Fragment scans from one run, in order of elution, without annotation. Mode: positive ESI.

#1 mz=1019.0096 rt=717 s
0-8%: [88.115,604.535,607.559,635.596,663.627,718.676,958.746,1001.933]
8-33%: [577.517,661.611,691.655]
33-100%: [605.544,633.573,689.640,717.670,719.687,745.703]

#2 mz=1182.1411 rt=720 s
0-8%: [262.246,264.270,598.585,599.493,600.590,600.607,602.514,615.635,620.629,879.735,881.726,881.751,882.760,897.854,899.868,901.879,917.889]
8-33%: [810.753,810.780,896.853,897.897,898.882,899.896,908.882]
33-100%: [880.841,882.859,884.873,1165.115]

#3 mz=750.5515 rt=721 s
8-33%: [88.124]
33-100%: [88.115]

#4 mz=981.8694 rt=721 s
0-8%: [100.114,291.237,301.197,429.072,601.519,613.476,853.724,880.723,921.743,964.841]
8-33%: [603.517,964.726]
33-100%: [981.873]

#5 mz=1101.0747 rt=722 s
0-8%: [88.117,100.118,522.522,588.595,605.533,606.606,616.653,757.728,760.742,760.769,801.748,816.809,855.754,862.844,862.865,872.814,872.869,872.897,1083.793]
8-33%: [844.840]
33-100%: [1101.069]

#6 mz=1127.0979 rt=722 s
0-8%: [264.265,522.523,588.611,606.613,614.608,614.629,616.645,624.615,624.636,632.633,634.651,758.739,786.774,855.760,862.852,872.873,888.867,890.887,898.867,898.894]
8-33%: [842.832,844.847]
33-100%: [870.857,1127.099]

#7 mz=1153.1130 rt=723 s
0-8%: [264.268,266.285,548.533,588.597,606.613,612.602,614.622,616.640,624.643,632.633,634.638,784.752,786.750,786.767,812.769,812.795,872.872,872.900,882.864,888.878,890.877,898.884,914.901,916.904]
8-33%: [868.843,896.876]
33-100%: [870.862,1153.116]

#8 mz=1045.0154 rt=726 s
0-8%: [549.486,575.501,577.516,659.594,687.626,689.643,715.659,743.687,773.736,1027.958]
8-33%: [631.563,717.672,747.720,771.719]
33-100%: [603.532,745.703]

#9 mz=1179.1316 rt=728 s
0-8%: [262.249,264.267,612.606,614.620,634.649,828.779,868.868,879.744,881.754,914.870,914.898,916.881,916.906,922.916,924.902,1162.040]
8-33%: [810.764,898.888]
33-100%: [894.858,896.871,1179.126]

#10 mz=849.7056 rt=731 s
0-8%: [239.236,265.252,548.473,603.531,832.743,847.047]
8-33%: [551.500,552.503,577.514,604.534]
33-100%: [549.485,550.489,575.501,576.504,578.519]

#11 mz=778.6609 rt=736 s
0-8%: [193.017,209.011,237.041,461.289,479.412,481.399,481.422,491.342,504.559,505.382,505.410,507.439,519.436,521.456,561.485,575.498,577.518,603.533,725.614,760.653,761.822]
8-33%: [116.144,221.048,473.326,479.372,761.633]
33-100%: [743.620,778.658]

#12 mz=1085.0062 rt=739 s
0-8%: [523.508,575.497,577.515,603.531,615.536,629.553,685.612,757.699,759.714,771.729,811.749,813.763,983.774,1049.976,1067.990,1081.535]
8-33%: [601.516,785.735,787.749]
33-100%: [1085.011]

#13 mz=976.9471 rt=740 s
0-8%: [88.114,116.144,563.523,563.539,577.524,601.514,603.521,605.541,619.589,633.584,647.624,649.631,651.538,677.554,689.635,703.646,705.699,705.726,731.727,959.810,959.918,959.945,959.976]
8-33%: [591.571,675.668,703.697]
33-100%: [677.677,976.935]

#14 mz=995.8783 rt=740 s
0-8%: [89.116,936.782,978.673,978.722]
8-33%: [88.112,575.508,910.823,918.645,935.802]
33-100%: [910.765,995.886]

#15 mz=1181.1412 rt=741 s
0-8%: [266.286,548.538,588.594,603.540,612.596,614.628,616.643,634.646,652.662,812.784,830.778,868.842,870.835,870.858,872.874,881.768,896.908,900.879,900.921,916.898,924.908,926.931,1177.381]
8-33%: [896.870]
33-100%: [898.890,1181.145]

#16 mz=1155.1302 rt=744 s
0-8%: [264.270,266.282,530.529,577.521,599.502,601.517,614.619,616.632,634.651,652.659,786.766,804.783,814.811,855.731,857.754,881.768,883.757,890.879,900.896,908.772,916.901,987.754,1137.870,1137.971]
8-33%: [870.859,872.873,898.891]
33-100%: [1155.128]

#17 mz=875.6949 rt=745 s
0-8%: [263.236,265.251,313.273,339.289,574.487,603.532,840.749,872.974,875.699]
8-33%: [604.534,858.758]
33-100%: [575.501,576.504,577.516,578.520,601.516,602.520]

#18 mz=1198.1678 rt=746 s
0-8%: [264.271,530.525,548.537,614.626,634.650,812.786,830.792,868.850,870.866,900.910,914.913,916.904,924.888]
8-33%: [1198.161]
33-100%: [896.877,898.893,1181.149]

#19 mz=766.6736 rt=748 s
0-8%: [102.128,155.104,237.221,239.231,265.255,468.404,469.408,479.343,523.474,551.501,579.517,581.533,605.552,731.644,749.481,749.646]
8-33%: [467.406,493.423,495.439,521.455,549.485,577.517]
33-100%: [766.682]

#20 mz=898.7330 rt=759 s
0-8%: [261.222,263.236,337.271,339.289,575.502,577.518,600.505,625.516,627.529,863.745]
8-33%: [603.533]
33-100%: [599.501,601.517,881.755]

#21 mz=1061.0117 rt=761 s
0-8%: [549.488,563.508,591.536,605.548,759.718,773.745,789.766,801.767,815.778,874.797]
8-33%: [577.516,761.737,787.751]
33-100%: [1061.016]

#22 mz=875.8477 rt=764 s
0-8%: [263.237,264.240,265.252,313.274,339.289,574.489,603.532,840.748,872.978]
8-33%: [604.535,858.759]
33-100%: [575.501,576.505,577.517,578.520,601.517,602.520]

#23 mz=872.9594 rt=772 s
0-8%: [245.226,261.221,263.237,313.274,337.273,574.490,603.533,837.724,869.973]
8-33%: [577.516,601.517]
33-100%: [573.486,575.501,599.501,855.740]

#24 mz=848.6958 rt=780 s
0-8%: [239.236,263.237,265.251,313.274,547.468,548.473,550.489,574.489,576.506,831.738]
8-33%: [551.500,603.531]
33-100%: [549.485,575.501,577.516]

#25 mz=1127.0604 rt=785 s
0-8%: [565.551,575.508,603.533,629.548,799.746,853.796,880.746,1110.029]
8-33%: [601.517,827.782,829.801]
33-100%: [1127.065]

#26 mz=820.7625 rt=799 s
0-8%: [263.236,519.438,522.457,803.706]
8-33%: [577.517,603.531]
33-100%: [521.454,523.469,547.469,549.485,575.500]

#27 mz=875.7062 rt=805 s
0-8%: [263.235,265.252,603.530,840.748,872.981,875.699]
8-33%: [604.535,858.757]
33-100%: [575.500,576.504,577.515,578.520,601.516,602.520]

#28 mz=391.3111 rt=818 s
0-8%: [57.073,71.089,113.133,121.029,261.148,279.159]
8-33%: [167.034]
33-100%: [149.023]

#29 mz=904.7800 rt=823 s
0-8%: [265.252,575.501,602.519,606.550,607.557,887.796]
8-33%: [577.516,631.563]
33-100%: [603.530,604.534,605.544]

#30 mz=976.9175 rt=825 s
0-8%: [116.146,549.490,575.492,577.516,603.521,607.533,629.514,631.550,653.548,677.630,679.576,880.729,881.738,882.775,894.696,894.726,894.774,907.748,907.772,910.787,916.740,958.819,959.778]
8-33%: [88.113,629.550,908.765,959.809]
33-100%: [976.909]

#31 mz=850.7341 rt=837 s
0-8%: [239.236,549.485,550.490,552.505,553.509,575.501,576.505,578.521,579.527,605.546,833.756]
33-100%: [551.501,577.517]

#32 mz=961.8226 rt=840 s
0-8%: [102.129,103.132,577.516,603.534,604.533,623.492,661.587,661.611,662.613,688.635,855.740,876.715,917.706,926.779]
8-33%: [903.736,961.817]
33-100%: [879.738]

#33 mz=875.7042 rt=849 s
0-8%: [263.237,265.253,603.534,840.751]
8-33%: [604.537,858.762,875.705]
33-100%: [575.502,576.506,577.517,578.521,601.518,602.521]

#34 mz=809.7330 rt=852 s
0-8%: [59.064,88.116,509.445,521.458,522.450,524.469,535.472,537.486,538.488,538.511,549.484,551.505,552.508,563.509,564.486,758.592,774.619,792.625]
8-33%: [510.456,536.474,550.487,564.507]
33-100%: [809.733]

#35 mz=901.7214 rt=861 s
0-8%: [339.289,599.499,600.504,628.534,866.760,883.767]
8-33%: [603.531,884.774,901.721]
33-100%: [601.516,602.520,604.536]

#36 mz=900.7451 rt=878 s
0-8%: [263.237,265.252,339.288,575.503,577.516,599.500,600.505,602.520,605.546,627.534,865.761]
8-33%: [883.767]
33-100%: [601.516,603.533]

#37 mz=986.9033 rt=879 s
0-8%: [88.114,100.111,102.129,129.102,601.507,603.508,603.536,605.555,606.527,689.623,689.648,828.698,856.758,868.743,880.726,880.759,903.766,927.712,928.748,931.663,933.683,969.692,969.837,969.879]
8-33%: [687.630,901.716,904.738]
33-100%: [986.899]

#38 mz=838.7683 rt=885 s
0-8%: [59.063,88.113,521.261,523.462,537.486,538.490,539.493,550.489,552.508,563.495,564.506,577.519,578.522,579.533,593.551,653.551,773.531,791.544,803.592,821.594]
8-33%: [551.502,761.501]
33-100%: [565.517,838.776]

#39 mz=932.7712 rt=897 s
0-8%: [74.099,100.115,102.129,575.506,577.498,577.516,602.521,604.538,607.560,634.588,635.592,658.576,659.597,847.671,850.692,915.815]
8-33%: [603.532,605.544,631.568,632.569,633.577]
33-100%: [932.774]

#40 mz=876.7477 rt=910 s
0-8%: [265.252,575.501,576.503,578.520,579.528,601.516,602.521,605.544,859.768]
33-100%: [577.517,603.532]

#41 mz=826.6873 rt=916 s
0-8%: [524.471,525.478,570.446,579.535,580.532,581.535]
8-33%: [551.503,552.505,553.507]
33-100%: [826.694]

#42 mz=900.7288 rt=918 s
0-8%: [263.237,265.252,339.288,575.501,577.514,599.500,600.504,602.520,627.534,865.764]
8-33%: [883.770]
33-100%: [601.517,603.532]

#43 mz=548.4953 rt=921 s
0-8%: [74.098,88.112,88.121,121.069,133.088,205.118,219.173,305.134,317.102,405.211,461.153,461.234,461.268,468.394,489.256,531.274,531.336,531.381,531.406,531.466]
8-33%: [107.050,163.111,167.072,531.484]
33-100%: [149.058,419.351,475.416,548.501]

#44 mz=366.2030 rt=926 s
0-8%: [176.967,181.059,204.046,205.056,223.109,245.962,261.991,263.013,263.021,279.937,286.896,296.919,305.883,314.913,314.932,330.059,331.952,348.984,349.196]
8-33%: [201.046,366.202]
33-100%: [88.113,279.092]

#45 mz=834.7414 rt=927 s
0-8%: [95.088,245.224,263.243,313.276,537.506,547.456,547.474,551.491,551.521,552.519,563.400,563.537,576.498,578.521,589.522,591.519,649.516,747.498,774.491,817.729]
8-33%: [535.470,537.485,549.483,561.485,563.502,575.502,577.515]
33-100%: [834.751]

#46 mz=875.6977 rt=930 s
0-8%: [263.237,840.747]
8-33%: [603.534,604.536,858.759,875.705]
33-100%: [575.502,576.505,577.515,578.521,601.515,602.521]

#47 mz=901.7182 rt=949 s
0-8%: [339.291,599.499,600.506,627.531,628.540,866.763]
8-33%: [603.531,884.774]
33-100%: [601.517,602.520,604.536]

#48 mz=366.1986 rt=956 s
0-8%: [102.093,102.130,140.029,154.085,207.116,220.973,223.099,263.013,282.184,306.039,314.923,324.189,331.111,331.242,331.945,331.973,348.983,349.194]
8-33%: [201.045,366.198]
33-100%: [88.113,279.091]

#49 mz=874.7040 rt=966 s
0-8%: [263.236,265.252,573.487,576.504,600.502,839.749,871.982]
8-33%: [603.532,857.755]
33-100%: [575.501,577.516,601.516]

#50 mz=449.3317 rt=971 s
0-8%: [88.114,388.986]
33-100%: [59.064,449.335]

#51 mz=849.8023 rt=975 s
0-8%: [548.476,603.532,832.745]
8-33%: [549.486,551.502,552.505,577.517,578.520,604.536]
33-100%: [550.489,575.501,576.504]

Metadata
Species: Homo sapiens
Treatment: vehicle control (untreated)
Method: positive ion mode
Material: white adipose tissue
Title: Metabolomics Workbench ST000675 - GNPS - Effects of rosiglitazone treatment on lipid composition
